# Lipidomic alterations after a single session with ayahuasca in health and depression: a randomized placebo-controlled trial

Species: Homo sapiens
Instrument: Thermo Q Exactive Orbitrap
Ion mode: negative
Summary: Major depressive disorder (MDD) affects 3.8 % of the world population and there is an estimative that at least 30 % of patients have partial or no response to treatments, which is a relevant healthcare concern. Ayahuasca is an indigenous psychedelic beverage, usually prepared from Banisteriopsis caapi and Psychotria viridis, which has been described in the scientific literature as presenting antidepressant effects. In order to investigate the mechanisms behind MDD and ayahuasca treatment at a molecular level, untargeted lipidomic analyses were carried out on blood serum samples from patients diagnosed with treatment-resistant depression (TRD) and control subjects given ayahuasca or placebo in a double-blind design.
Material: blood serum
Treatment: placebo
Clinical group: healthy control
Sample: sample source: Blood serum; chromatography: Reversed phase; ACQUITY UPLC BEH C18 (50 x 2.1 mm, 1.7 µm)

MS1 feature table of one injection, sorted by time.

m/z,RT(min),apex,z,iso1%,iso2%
116.072,1.17,3.5e5,-,-,-
289.908,1.17,1.0e5,-,-,-
371.170,1.17,7.4e4,-,-,-
197.155,1.18,1.0e5,-,-,-
196.059,1.18,8.3e4,-,-,-
114.056,1.19,2.3e5,-,-,-
172.965,1.19,8.7e4,-,-,-
410.162,1.19,8.3e4,-,-,-
219.106,1.20,3.0e5,-,-,-
319.228,1.20,2.0e5,-,-,-
141.063,1.20,1.7e5,-,-,-
165.041,1.20,8.9e4,-,-,-
214.968,1.20,7.7e4,-,-,-
295.228,1.20,7.6e4,-,-,-
257.052,1.20,7.3e4,-,-,-
125.900,1.21,1.0e5,-,-,-
470.281,1.21,8.8e4,-,-,-
230.039,1.23,3.0e5,-,-,-
203.020,1.23,1.1e5,-,-,-
139.023,1.23,9.4e4,-,-,-
378.058,1.23,8.2e4,-,-,-
272.883,1.23,7.0e4,-,-,-
445.187,1.24,1.9e5,-,-,-
407.187,1.24,7.6e4,-,-,-
227.065,1.25,1.5e5,-,-,-
125.900,1.25,1.2e5,-,-,-
356.976,1.26,1.6e5,-,-,-
172.950,1.26,9.1e4,-,-,-
146.918,1.26,8.4e4,-,-,-
189.013,1.26,8.2e4,-,-,-
141.011,1.28,3.8e5,-,-,-
433.955,1.28,1.4e5,-,-,-
406.936,1.28,8.2e4,-,-,-
213.077,1.28,7.7e4,-,-,-
755.071,1.29,7.7e4,-,-,-
758.047,1.30,2.0e5,1,58,-
352.949,1.30,1.4e5,-,-,-
118.041,1.30,9.8e4,-,-,-
141.026,1.34,9.9e4,-,-,-
211.931,1.35,7.1e4,-,-,-
320.997,1.37,2.7e5,-,-,-
203.028,1.37,1.4e5,-,-,-
352.938,1.37,1.2e5,-,-,-
125.900,1.37,1.1e5,-,-,-
408.879,1.37,9.6e4,-,-,-
331.176,1.37,7.9e4,-,-,-
270.935,1.38,1.6e5,-,-,-
403.000,1.38,1.5e5,-,-,-
142.975,1.38,1.4e5,-,-,-
330.902,1.40,2.0e5,-,-,-
162.940,1.40,1.4e5,-,-,-
430.861,1.40,9.7e4,-,-,-
139.023,1.40,7.6e4,-,-,-
434.886,1.40,7.5e4,-,-,-
374.920,1.40,7.3e4,-,-,-
144.028,1.41,2.4e5,-,-,-
238.994,1.41,2.1e5,-,-,-
412.905,1.41,2.1e5,-,-,-
689.176,1.42,1.0e5,-,-,-
278.001,1.43,2.7e5,-,-,-
217.039,1.45,9.1e4,-,-,-
218.963,1.46,9.5e4,-,-,-
298.247,1.46,8.0e4,-,-,-
144.028,1.50,2.1e5,-,-,-
271.228,1.51,9.1e4,-,-,-
172.951,1.52,9.3e4,-,-,-
469.140,1.53,1.4e5,-,-,-
147.013,1.53,7.8e4,-,-,-
225.186,1.55,2.1e5,-,-,-
147.970,1.55,8.3e4,-,-,-
125.900,1.56,9.5e4,-,-,-
253.144,1.56,7.7e4,-,-,-
190.895,1.57,1.3e5,-,-,-
235.100,1.57,7.5e4,-,-,-
293.125,1.58,3.3e5,-,-,-
146.960,1.58,1.7e5,-,-,-
172.950,1.58,9.0e4,-,-,-
175.097,1.58,8.6e4,-,-,-
172.966,1.63,1.1e5,-,-,-
312.899,1.64,2.2e5,-,-,-
225.113,1.64,8.6e4,-,-,-
141.011,1.66,3.2e5,-,-,-
442.867,1.66,1.0e5,-,-,-
396.146,1.67,7.5e4,-,-,-
457.236,1.68,1.2e5,-,-,-
371.868,1.69,1.6e5,-,-,-
435.861,1.69,1.2e5,-,-,-
412.874,1.69,8.0e4,-,-,-
159.975,1.69,7.2e4,-,-,-
243.953,1.71,8.6e4,-,-,-
494.828,1.71,7.7e4,-,-,-
188.897,1.72,1.9e5,-,-,-
130.992,1.73,1.2e5,-,-,-
125.900,1.74,1.1e5,-,-,-
470.279,1.74,8.0e4,-,-,-
283.192,1.74,7.0e4,-,-,-
365.888,1.75,1.1e5,-,-,-
451.875,1.75,7.1e4,-,-,-
355.978,1.77,4.5e5,-,-,-
434.861,1.77,3.7e5,-,-,-
287.911,1.77,2.5e5,-,-,-
313.165,1.77,8.1e4,-,-,-
334.896,1.78,1.8e5,-,-,-
385.970,1.78,1.2e5,-,-,-
311.901,1.79,3.2e5,-,-,-
172.950,1.79,9.3e4,-,-,-
286.951,1.79,7.6e4,-,-,-
364.889,1.80,4.0e5,-,-,-
366.886,1.80,2.1e5,-,-,-
373.897,1.80,1.8e5,-,-,-
469.885,1.80,1.6e5,-,-,-
336.894,1.80,1.1e5,-,-,-
293.945,1.80,8.8e4,-,-,-
547.863,1.80,7.3e4,-,-,-
519.240,1.80,7.1e4,-,-,-
293.891,1.82,3.0e5,-,-,-
346.879,1.82,2.5e5,1,29,-
546.259,1.82,1.6e5,-,-,-
364.928,1.82,1.0e5,-,-,-
257.140,1.82,8.2e4,-,-,-
270.926,1.82,7.6e4,-,-,-
469.284,1.83,3.2e5,-,-,-
393.904,1.83,1.5e5,-,-,-
512.838,1.83,9.6e4,-,-,-
257.103,1.83,7.7e4,-,-,-
172.952,1.84,7.5e4,-,-,-
274.879,1.84,7.4e4,-,-,-
146.960,1.87,1.9e5,-,-,-
230.028,1.87,1.8e5,-,-,-
414.887,1.88,4.4e5,-,-,-
183.005,1.88,1.0e5,-,-,-
337.236,1.88,9.5e4,-,-,-
146.918,1.88,8.9e4,-,-,-
493.338,1.88,8.6e4,-,-,-
285.207,1.88,7.4e4,-,-,-
371.170,1.88,7.2e4,-,-,-
256.958,1.89,2.1e5,-,-,-
283.029,1.89,1.2e5,-,-,-
240.945,1.89,1.2e5,-,-,-
194.989,1.89,1.0e5,-,-,-
200.945,1.90,4.4e5,-,-,-
478.934,1.90,4.3e5,1,22,-
500.916,1.90,4.1e5,1,23,-
522.952,1.90,3.9e5,1,21,-
633.035,1.90,3.8e5,-,-,-
127.996,1.90,3.7e5,-,-,-
181.009,1.90,3.4e5,-,-,-
263.013,1.90,3.2e5,-,-,-
194.940,1.90,2.6e5,-,-,-
282.948,1.90,2.3e5,-,-,-
485.003,1.90,1.9e5,-,-,-
537.016,1.90,1.9e5,-,-,-
604.955,1.90,1.8e5,-,-,-
567.006,1.90,1.7e5,-,-,-
314.982,1.90,1.4e5,-,-,-
444.985,1.90,1.4e5,-,-,-
556.856,1.90,1.4e5,1,42,-
174.002,1.90,1.4e5,-,-,-
364.951,1.90,1.3e5,-,-,-
578.893,1.90,1.2e5,-,-,-
560.937,1.90,1.1e5,-,-,-
426.933,1.90,1.0e5,-,-,-
522.897,1.90,1.0e5,-,-,-
331.000,1.90,1.0e5,-,-,-
327.000,1.90,9.0e4,-,-,-
374.920,1.90,8.9e4,-,-,-
301.165,1.90,8.5e4,-,-,-
284.990,1.90,8.1e4,-,-,-
660.841,1.90,7.6e4,-,-,-
475.853,1.90,7.5e4,-,-,-
455.014,1.92,4.3e5,-,-,-
463.012,1.92,3.5e5,-,-,-
427.018,1.92,3.1e5,-,-,-
362.981,1.92,3.1e5,-,-,-
500.970,1.92,3.0e5,-,-,-
255.960,1.92,2.9e5,1,24,-
118.970,1.92,2.7e5,-,-,-
496.890,1.92,2.4e5,-,-,-
280.979,1.92,2.3e5,-,-,-
582.919,1.92,1.9e5,-,-,-
545.015,1.92,1.7e5,-,-,-
440.894,1.92,1.3e5,-,-,-
344.930,1.92,1.3e5,-,-,-
582.973,1.92,1.1e5,-,-,-
410.987,1.92,1.1e5,-,-,-
168.003,1.92,1.0e5,-,-,-
898.579,1.92,9.1e4,-,-,-
301.217,1.92,9.0e4,-,-,-
578.839,1.92,9.0e4,-,-,-
198.975,1.92,8.6e4,-,-,-
364.978,1.92,7.8e4,-,-,-
244.044,1.92,7.2e4,-,-,-
238.994,1.93,1.6e5,-,-,-
415.887,1.93,1.3e5,-,-,-
393.171,1.93,1.1e5,-,-,-
638.859,1.93,1.1e5,-,-,-
176.984,1.93,1.0e5,-,-,-
155.032,1.93,9.9e4,-,-,-
382.915,1.93,9.2e4,-,-,-
616.823,1.93,7.5e4,-,-,-
